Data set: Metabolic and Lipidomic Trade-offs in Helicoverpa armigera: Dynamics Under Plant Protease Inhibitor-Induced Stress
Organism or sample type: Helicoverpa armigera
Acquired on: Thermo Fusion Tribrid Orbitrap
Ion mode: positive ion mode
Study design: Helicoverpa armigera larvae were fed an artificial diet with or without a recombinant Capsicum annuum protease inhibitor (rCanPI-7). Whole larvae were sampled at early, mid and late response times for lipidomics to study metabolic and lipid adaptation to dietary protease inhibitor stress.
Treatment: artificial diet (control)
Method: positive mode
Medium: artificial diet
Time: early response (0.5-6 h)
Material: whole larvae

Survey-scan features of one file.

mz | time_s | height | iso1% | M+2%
770.497 | 415 | 1.9e5 | 50 | -
626.501 | 415 | 1.6e5 | - | -
557.457 | 415 | 1.6e5 | 53 | -
611.467 | 415 | 1.6e5 | 38 | -
428.385 | 415 | 9.4e4 | - | -
637.444 | 415 | 9.1e4 | 44 | -
816.478 | 415 | 7.2e4 | - | -
1008.735 | 415 | 6.5e4 | 62 | -
657.408 | 415 | 6.5e4 | - | -
792.479 | 415 | 6.3e4 | 60 | -
698.521 | 415 | 6.2e4 | - | -
544.338 | 415 | 5.7e4 | - | -
537.299 | 415 | 5.5e4 | - | -
339.154 | 415 | 5.3e4 | - | -
653.438 | 415 | 5.1e4 | - | -
787.532 | 415 | 4.9e4 | - | -
482.420 | 415 | 4.9e4 | - | -
639.346 | 415 | 4.5e4 | - | -
629.478 | 417 | 3.7e5 | 45 | -
582.437 | 417 | 1.0e5 | - | -
365.105 | 417 | 1.0e5 | - | -
561.376 | 417 | 5.5e4 | - | -
328.834 | 417 | 4.3e4 | - | -
500.467 | 419 | 4.9e5 | 30 | -
488.872 | 419 | 7.8e4 | - | -
636.520 | 419 | 5.4e4 | - | -
399.248 | 419 | 4.8e4 | - | -
621.393 | 419 | 4.7e4 | - | -
340.348 | 419 | 4.4e4 | - | -
426.467 | 421 | 1.5e5 | 28 | -
510.356 | 421 | 6.9e4 | - | -
456.458 | 421 | 5.6e4 | - | -
333.167 | 421 | 5.6e4 | - | -
665.519 | 421 | 5.0e4 | - | -
429.405 | 421 | 4.9e4 | - | -
646.504 | 421 | 4.6e4 | - | -
457.286 | 423 | 1.9e5 | 32 | -
498.901 | 423 | 9.4e4 | - | -
362.926 | 423 | 9.1e4 | - | -
420.885 | 423 | 8.7e4 | - | -
488.395 | 423 | 8.5e4 | - | -
627.504 | 423 | 8.0e4 | - | -
493.350 | 423 | 7.1e4 | - | -
352.897 | 423 | 5.1e4 | - | -
406.329 | 424 | 9.3e5 | 26 | -
384.347 | 424 | 7.8e5 | 26 | -
654.494 | 424 | 3.2e5 | 43 | -
311.185 | 424 | 1.1e5 | - | -
786.529 | 424 | 9.3e4 | - | -
642.494 | 424 | 9.0e4 | - | -
556.530 | 424 | 6.7e4 | - | -
726.023 | 424 | 5.8e4 | - | -
894.574 | 424 | 4.8e4 | - | -
651.495 | 426 | 1.4e5 | 46 | -
659.450 | 426 | 8.1e4 | - | -
883.534 | 426 | 6.1e4 | 62 | -
805.557 | 426 | 5.1e4 | - | -
966.689 | 426 | 4.8e4 | - | -
746.497 | 426 | 4.4e4 | - | -
339.345 | 428 | 4.2e5 | - | -
544.363 | 428 | 2.6e5 | 32 | -
574.384 | 428 | 2.5e5 | - | -
878.578 | 428 | 1.7e5 | 57 | -
662.499 | 428 | 1.6e5 | - | -
906.545 | 428 | 1.1e5 | - | -
405.334 | 428 | 1.0e5 | - | -
379.248 | 428 | 9.5e4 | - | -
703.476 | 428 | 7.4e4 | - | -
673.477 | 428 | 7.2e4 | - | -
612.521 | 428 | 6.3e4 | - | -
597.449 | 428 | 5.7e4 | - | -
759.503 | 428 | 5.3e4 | - | -
633.471 | 430 | 2.2e5 | 33 | -
651.421 | 430 | 1.8e5 | 42 | -
365.341 | 430 | 1.8e5 | 30 | -
514.410 | 430 | 1.1e5 | 41 | -
434.344 | 430 | 1.1e5 | 45 | -
461.374 | 430 | 9.5e4 | - | -
407.367 | 430 | 8.6e4 | - | -
425.378 | 430 | 7.8e4 | - | -
962.633 | 430 | 6.6e4 | - | -
563.429 | 430 | 6.1e4 | - | -
554.514 | 430 | 6.1e4 | - | -
473.362 | 430 | 6.1e4 | - | -
788.509 | 430 | 5.8e4 | - | -
645.413 | 430 | 5.2e4 | - | -
607.457 | 430 | 4.7e4 | - | -
595.494 | 430 | 4.7e4 | - | -
287.237 | 430 | 4.7e4 | - | -
705.492 | 430 | 4.4e4 | - | -
856.567 | 430 | 4.3e4 | - | -
629.439 | 432 | 7.1e5 | 35 | -
374.342 | 432 | 7.0e5 | 27 | -
455.293 | 432 | 6.0e5 | 25 | -
617.476 | 432 | 2.6e5 | 43 | -
507.306 | 432 | 2.4e5 | 35 | -
577.483 | 432 | 2.4e5 | 37 | -
299.273 | 432 | 2.0e5 | 23 | -
310.310 | 432 | 2.0e5 | 20 | -
271.242 | 432 | 1.9e5 | - | -
257.226 | 432 | 1.5e5 | - | -
283.242 | 432 | 1.5e5 | - | -
456.460 | 432 | 1.3e5 | - | -
275.237 | 432 | 1.2e5 | - | -
701.510 | 432 | 1.2e5 | 43 | 57
697.536 | 432 | 1.1e5 | 48 | -
804.554 | 432 | 1.1e5 | - | -
301.252 | 432 | 8.6e4 | - | -
680.481 | 432 | 8.2e4 | - | -
261.221 | 432 | 8.0e4 | - | -
639.457 | 432 | 7.9e4 | - | -
796.511 | 432 | 7.7e4 | - | -
519.366 | 432 | 7.3e4 | - | -
681.495 | 432 | 7.2e4 | 86 | -
667.455 | 432 | 7.0e4 | - | -
329.320 | 432 | 6.8e4 | - | -
269.226 | 432 | 6.7e4 | - | -
778.538 | 432 | 6.0e4 | - | -
313.289 | 432 | 5.3e4 | - | -
327.304 | 432 | 5.1e4 | - | -
768.518 | 432 | 4.8e4 | - | -
356.352 | 432 | 4.7e4 | - | -
776.484 | 432 | 4.7e4 | - | -
255.211 | 432 | 4.6e4 | - | -
857.575 | 432 | 4.4e4 | - | -
818.532 | 434 | 5.7e5 | 45 | 10
462.394 | 434 | 3.9e5 | 32 | -
966.630 | 434 | 2.8e5 | 50 | -
525.299 | 434 | 2.4e5 | 33 | -
679.526 | 434 | 2.2e5 | 40 | -
971.586 | 434 | 1.6e5 | 96 | -
593.286 | 434 | 1.3e5 | 33 | -
593.478 | 434 | 1.3e5 | - | -
659.482 | 434 | 1.1e5 | 83 | -
816.517 | 434 | 8.7e4 | 54 | -
699.492 | 434 | 8.6e4 | - | -
663.503 | 434 | 6.8e4 | - | -
853.624 | 434 | 6.7e4 | - | -
448.378 | 434 | 6.5e4 | - | -
289.252 | 434 | 5.8e4 | - | -
611.428 | 434 | 5.7e4 | - | -
652.515 | 434 | 5.2e4 | - | -
824.625 | 434 | 4.9e4 | - | -
755.506 | 434 | 4.3e4 | - | -
558.437 | 436 | 1.5e5 | 42 | 70
661.274 | 436 | 7.6e4 | - | -
582.473 | 436 | 6.8e4 | - | -
521.344 | 436 | 5.8e4 | - | -
259.242 | 436 | 4.8e4 | - | -
624.484 | 437 | 1.1e6 | 40 | -
790.560 | 437 | 1.0e6 | 48 | -
478.423 | 437 | 4.7e5 | 28 | -
677.510 | 437 | 2.6e5 | 43 | -
723.552 | 437 | 2.2e5 | 40 | -
637.468 | 437 | 1.3e5 | 65 | -
589.446 | 437 | 7.8e4 | - | -
559.473 | 437 | 6.8e4 | - | -
1004.704 | 437 | 6.0e4 | 79 | -
342.336 | 437 | 5.4e4 | - | -
794.533 | 439 | 7.5e5 | 48 | -
638.499 | 439 | 3.3e5 | 48 | -
341.305 | 439 | 2.3e5 | - | -
748.513 | 439 | 1.3e5 | 47 | -
852.621 | 439 | 1.2e5 | - | -
656.511 | 439 | 1.1e5 | - | -
834.582 | 439 | 1.1e5 | 46 | -
397.271 | 439 | 1.1e5 | - | -
456.461 | 439 | 1.0e5 | - | -
752.487 | 439 | 9.4e4 | - | -
759.573 | 439 | 9.1e4 | - | -
606.472 | 439 | 9.1e4 | - | -
736.492 | 439 | 7.7e4 | - | -
754.547 | 439 | 7.7e4 | - | -
643.455 | 439 | 7.4e4 | - | -
707.558 | 439 | 6.8e4 | 61 | -
739.606 | 441 | 6.8e5 | 50 | 13
806.554 | 441 | 3.0e5 | 54 | 12
359.315 | 441 | 2.7e5 | 27 | -
756.564 | 441 | 1.2e5 | - | -
443.268 | 441 | 1.1e5 | - | -
437.341 | 441 | 8.7e4 | - | -
615.957 | 441 | 7.9e4 | - | -
579.243 | 441 | 7.8e4 | - | -
761.518 | 441 | 7.2e4 | 47 | -
298.310 | 441 | 6.8e4 | - | -
376.342 | 441 | 6.6e4 | - | -
828.538 | 441 | 6.0e4 | - | -
754.502 | 441 | 5.9e4 | - | -
449.285 | 443 | 5.0e5 | 28 | -
511.255 | 443 | 1.3e5 | - | -
593.442 | 443 | 1.2e5 | 83 | -
648.390 | 443 | 1.1e5 | 51 | -
780.554 | 445 | 2.7e5 | 52 | -
502.410 | 445 | 2.4e5 | 29 | -
992.740 | 445 | 1.4e5 | 62 | -
615.499 | 445 | 9.2e4 | 57 | -
746.535 | 445 | 8.4e4 | 64 | -
594.482 | 445 | 6.1e4 | - | -
649.504 | 445 | 5.7e4 | - | -
657.514 | 445 | 4.8e4 | - | -
774.529 | 447 | 1.9e5 | 49 | -
661.466 | 447 | 1.5e5 | 42 | -
571.429 | 447 | 1.0e5 | 61 | -
832.570 | 449 | 6.7e5 | 55 | -
670.526 | 449 | 2.9e5 | 40 | -
507.366 | 449 | 2.1e5 | 31 | -
990.725 | 449 | 1.8e5 | - | -
854.552 | 449 | 1.2e5 | 75 | -
850.604 | 449 | 9.4e4 | 55 | -
482.457 | 449 | 8.7e4 | - | -
948.620 | 449 | 4.7e4 | - | -
790.524 | 449 | 4.7e4 | - | -
467.373 | 449 | 4.6e4 | - | -
725.508 | 450 | 3.3e5 | 49 | -
673.503 | 450 | 1.3e5 | 49 | -
747.489 | 450 | 8.3e4 | - | -
744.518 | 450 | 6.0e4 | 53 | -
822.609 | 450 | 5.2e4 | 57 | -
684.541 | 452 | 7.0e5 | 44 | 9
336.326 | 452 | 2.5e5 | 18 | -
549.416 | 452 | 1.2e5 | 54 | -
414.358 | 452 | 9.2e4 | - | -
377.341 | 452 | 8.8e4 | - | -
423.285 | 452 | 5.3e4 | - | -
634.876 | 452 | 4.9e4 | - | -
533.381 | 454 | 3.2e5 | 30 | -
590.515 | 454 | 2.6e5 | 44 | -
528.426 | 454 | 2.2e5 | 33 | -
675.518 | 454 | 1.4e5 | 37 | -
653.535 | 454 | 7.2e4 | - | -
527.904 | 454 | 6.3e4 | - | -
395.388 | 454 | 6.0e4 | - | -
788.544 | 456 | 4.7e5 | 40 | -
663.533 | 456 | 2.3e5 | 53 | -
820.548 | 456 | 1.8e5 | 59 | -
675.481 | 456 | 1.5e5 | 42 | -
641.551 | 456 | 1.1e5 | 31 | -
991.728 | 456 | 1.0e5 | - | -
810.526 | 456 | 1.0e5 | 45 | -
699.552 | 456 | 8.8e4 | - | -
665.497 | 458 | 5.5e5 | 51 | 10
615.460 | 458 | 5.2e5 | 37 | -
840.573 | 458 | 3.6e5 | 56 | 11
969.485 | 458 | 3.2e5 | 56 | -
660.542 | 458 | 2.1e5 | 42 | 13
631.494 | 458 | 1.9e5 | 42 | -
955.591 | 458 | 1.6e5 | 62 | -
668.510 | 458 | 1.3e5 | 41 | -
950.636 | 458 | 1.2e5 | 62 | -
992.470 | 458 | 8.9e4 | - | -
505.390 | 458 | 8.6e4 | - | -
1059.454 | 458 | 7.0e4 | 67 | -
428.385 | 458 | 5.8e4 | - | -
605.478 | 458 | 5.4e4 | - | -
1127.442 | 458 | 4.5e4 | - | -
694.562 | 458 | 4.4e4 | - | -
947.503 | 460 | 4.6e5 | 53 | 19
691.513 | 460 | 2.0e5 | 46 | -
470.420 | 460 | 6.0e4 | - | -
673.492 | 460 | 4.9e4 | - | -
661.516 | 462 | 2.0e5 | 38 | -
725.568 | 462 | 1.9e5 | 52 | -
440.446 | 462 | 1.7e5 | 31 | -
429.240 | 462 | 1.6e5 | 28 | -
673.466 | 462 | 8.9e4 | - | -
436.342 | 462 | 8.3e4 | - | -
435.322 | 462 | 4.7e4 | - | -
494.361 | 463 | 3.9e5 | 30 | -
353.341 | 463 | 2.5e5 | 27 | -
756.563 | 463 | 1.7e5 | 50 | -
776.545 | 463 | 1.2e5 | 48 | -
337.274 | 463 | 9.3e4 | - | -
279.159 | 465 | 2.5e5 | - | -
675.289 | 465 | 2.2e5 | 44 | -
397.383 | 465 | 2.1e5 | 33 | -
563.373 | 465 | 1.9e5 | 29 | -
597.273 | 465 | 1.0e5 | 36 | 35
551.302 | 465 | 8.1e4 | 44 | -
580.341 | 465 | 7.5e4 | - | -
573.283 | 465 | 6.5e4 | - | -
581.384 | 465 | 6.2e4 | - | -
746.498 | 465 | 6.0e4 | 38 | -
1055.640 | 465 | 4.9e4 | 67 | -
539.314 | 467 | 7.9e5 | 33 | 7
295.263 | 467 | 2.3e5 | 25 | -
686.558 | 467 | 1.8e5 | 46 | -
995.680 | 467 | 1.7e5 | 60 | -
772.513 | 467 | 1.6e5 | - | -
263.237 | 467 | 1.6e5 | 23 | -
530.351 | 467 | 1.4e5 | 34 | -
312.290 | 467 | 1.3e5 | - | -
565.389 | 467 | 6.1e4 | 39 | -
705.542 | 469 | 1.1e6 | 44 | 10
687.531 | 469 | 7.7e5 | 45 | 11
669.470 | 469 | 4.8e5 | - | -
607.302 | 469 | 3.6e5 | 35 | -
907.510 | 469 | 2.1e5 | 56 | 18
743.277 | 469 | 1.2e5 | 40 | -
665.261 | 469 | 6.9e4 | - | -
658.526 | 469 | 6.7e4 | 55 | -
496.376 | 471 | 2.2e5 | 34 | -
616.530 | 471 | 1.7e5 | 29 | -
326.342 | 471 | 6.9e4 | - | -
453.334 | 471 | 5.6e4 | - | -
540.426 | 471 | 4.5e4 | - | -
371.315 | 473 | 9.9e5 | 27 | -
393.297 | 473 | 3.9e5 | 27 | -
780.554 | 473 | 3.9e5 | 49 | -
470.457 | 473 | 2.5e5 | 31 | -
448.378 | 473 | 2.0e5 | 34 | -
994.668 | 473 | 9.6e4 | - | -
811.264 | 473 | 7.2e4 | 35 | -
773.517 | 473 | 7.0e4 | - | -
259.190 | 473 | 5.2e4 | - | -
390.780 | 473 | 4.3e4 | - | -
664.515 | 474 | 3.5e5 | - | -
738.507 | 474 | 3.3e5 | 42 | 10
828.482 | 474 | 1.9e5 | 44 | 17
681.542 | 474 | 1.0e5 | - | -
707.558 | 474 | 4.9e4 | - | -
792.576 | 476 | 6.5e5 | 44 | 12
950.636 | 476 | 3.7e5 | 68 | 25
955.591 | 476 | 2.3e5 | 60 | 20
750.529 | 476 | 7.4e4 | 44 | -
966.631 | 476 | 6.6e4 | 59 | -
354.337 | 476 | 4.4e4 | - | -
888.535 | 476 | 4.3e4 | 56 | -
754.502 | 478 | 3.0e5 | 48 | -
567.380 | 478 | 2.0e5 | 42 | -
545.398 | 478 | 7.8e4 | 47 | -
971.563 | 478 | 7.5e4 | - | -
368.425 | 480 | 5.1e5 | 25 | -
820.547 | 480 | 3.6e5 | 43 | 12
993.665 | 480 | 1.6e5 | - | -
738.551 | 480 | 5.0e4 | - | -
733.248 | 480 | 4.4e4 | - | -
988.709 | 482 | 1.3e5 | 66 | -
437.324 | 482 | 1.3e5 | 31 | -
579.499 | 482 | 7.1e4 | 39 | -
770.534 | 484 | 1.4e5 | - | -
633.484 | 484 | 1.1e5 | 46 | -
316.321 | 484 | 5.9e4 | - | -
728.487 | 484 | 5.4e4 | - | -
593.396 | 484 | 4.7e4 | - | -
386.399 | 486 | 6.2e4 | - | -
712.491 | 486 | 4.6e4 | 66 | -
439.320 | 488 | 1.1e5 | 32 | -
991.649 | 490 | 7.9e4 | 71 | -
771.537 | 490 | 7.3e4 | - | -
442.353 | 491 | 1.8e5 | 21 | -
659.500 | 491 | 6.0e4 | 46 | -
379.357 | 493 | 1.5e5 | 29 | -
568.428 | 493 | 1.1e5 | 51 | 22
645.496 | 493 | 7.3e4 | 39 | -
476.373 | 493 | 6.3e4 | - | -
401.339 | 493 | 5.8e4 | - | -
507.366 | 495 | 6.8e4 | - | -
612.510 | 497 | 7.2e4 | - | -
340.357 | 499 | 2.2e5 | 23 | -
454.462 | 499 | 1.7e5 | 34 | -
1006.662 | 499 | 1.5e5 | 60 | -
551.425 | 499 | 1.2e5 | 38 | -
454.498 | 499 | 1.0e5 | - | -
679.526 | 501 | 6.2e5 | 45 | -
367.357 | 501 | 2.7e5 | 23 | -
484.438 | 501 | 1.5e5 | - | -
1011.617 | 501 | 1.2e5 | 67 | -
685.516 | 501 | 1.1e5 | 41 | -
389.339 | 501 | 9.7e4 | - | -
541.353 | 501 | 8.1e4 | - | -
465.143 | 501 | 6.9e4 | - | -
511.829 | 501 | 6.3e4 | - | -
555.856 | 501 | 6.0e4 | - | -
309.203 | 501 | 5.3e4 | - | -
1197.334 | 501 | 5.2e4 | 145 | -
354.345 | 501 | 4.8e4 | - | -
422.303 | 501 | 4.7e4 | - | -
758.570 | 502 | 1.9e5 | - | -
732.563 | 502 | 1.7e5 | 41 | -
507.457 | 502 | 1.7e5 | - | -
362.926 | 502 | 1.1e5 | - | -
580.434 | 502 | 9.9e4 | - | -
226.951 | 502 | 8.7e4 | - | -
429.089 | 502 | 5.1e4 | - | -
484.452 | 504 | 6.6e5 | 37 | -
687.460 | 504 | 3.9e5 | 55 | -
693.542 | 504 | 3.3e5 | 45 | -
485.454 | 504 | 2.3e5 | - | -
487.650 | 504 | 1.2e5 | - | -
481.327 | 504 | 1.1e5 | - | -
997.696 | 504 | 8.7e4 | 77 | -
577.367 | 504 | 7.6e4 | - | -
659.279 | 504 | 6.5e4 | - | -
556.860 | 504 | 5.7e4 | - | -
484.446 | 506 | 2.3e5 | - | -
460.415 | 506 | 2.0e5 | 39 | -
430.914 | 506 | 1.8e5 | - | -
694.562 | 506 | 1.7e5 | - | -
643.454 | 506 | 1.0e5 | - | -
566.889 | 506 | 8.7e4 | - | -
